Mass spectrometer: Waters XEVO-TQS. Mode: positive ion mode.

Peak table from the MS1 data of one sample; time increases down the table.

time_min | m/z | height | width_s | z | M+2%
4.21 | 194.908 | 2.3e6 | 10 | - | -
4.21 | 129.942 | 1.9e6 | 10 | - | -
4.21 | 142.487 | 1.7e6 | 7 | - | -
4.23 | 120.534 | 2.8e6 | 15 | - | -
4.23 | 111.189 | 2.4e6 | 11 | - | -
4.23 | 190.107 | 2.3e6 | 24 | - | -
4.23 | 192.283 | 1.9e6 | 8 | - | -
4.24 | 191.643 | 3.1e6 | 58 | - | -
4.24 | 175.834 | 2.9e6 | 28 | - | -
4.24 | 177.690 | 2.8e6 | 11 | - | -
4.24 | 178.010 | 2.2e6 | 18 | - | -
4.24 | 143.191 | 2.2e6 | 7 | - | -
4.24 | 142.935 | 2.1e6 | 18 | - | -
4.24 | 134.935 | 2.1e6 | 8 | - | -
4.24 | 431.919 | 2.0e6 | 10 | - | -
4.24 | 176.282 | 1.8e6 | 10 | - | -
4.24 | 142.679 | 1.7e6 | 6 | - | -
4.24 | 166.937 | 1.6e6 | 16 | - | -
4.26 | 143.063 | 3.4e6 | 23 | - | -
4.26 | 134.551 | 3.2e6 | 13 | - | -
4.26 | 190.043 | 2.8e6 | 36 | - | -
4.26 | 134.871 | 2.8e6 | 20 | - | -
4.26 | 137.943 | 2.7e6 | 30 | - | -
4.26 | 138.071 | 2.7e6 | 13 | - | -
4.26 | 192.859 | 2.5e6 | 8 | - | -
4.26 | 137.623 | 2.0e6 | 12 | - | -
4.28 | 163.609 | 3.2e6 | 12 | - | -
4.28 | 180.378 | 2.5e6 | 8 | - | -
4.28 | 176.218 | 2.3e6 | 11 | - | -
4.28 | 202.524 | 2.0e6 | 6 | - | -
4.28 | 152.728 | 1.9e6 | 10 | - | -
4.28 | 163.737 | 1.8e6 | 6 | - | -
4.29 | 160.025 | 3.6e6 | 6 | - | -
4.29 | 216.605 | 2.8e6 | 8 | - | -
4.29 | 191.707 | 2.7e6 | 52 | - | -
4.29 | 178.074 | 2.3e6 | 9 | - | -
4.29 | 260.897 | 2.2e6 | 7 | - | -
4.29 | 256.673 | 2.0e6 | 9 | - | -
4.31 | 202.908 | 3.5e6 | 49 | - | -
4.31 | 445.936 | 3.3e6 | 7 | - | -
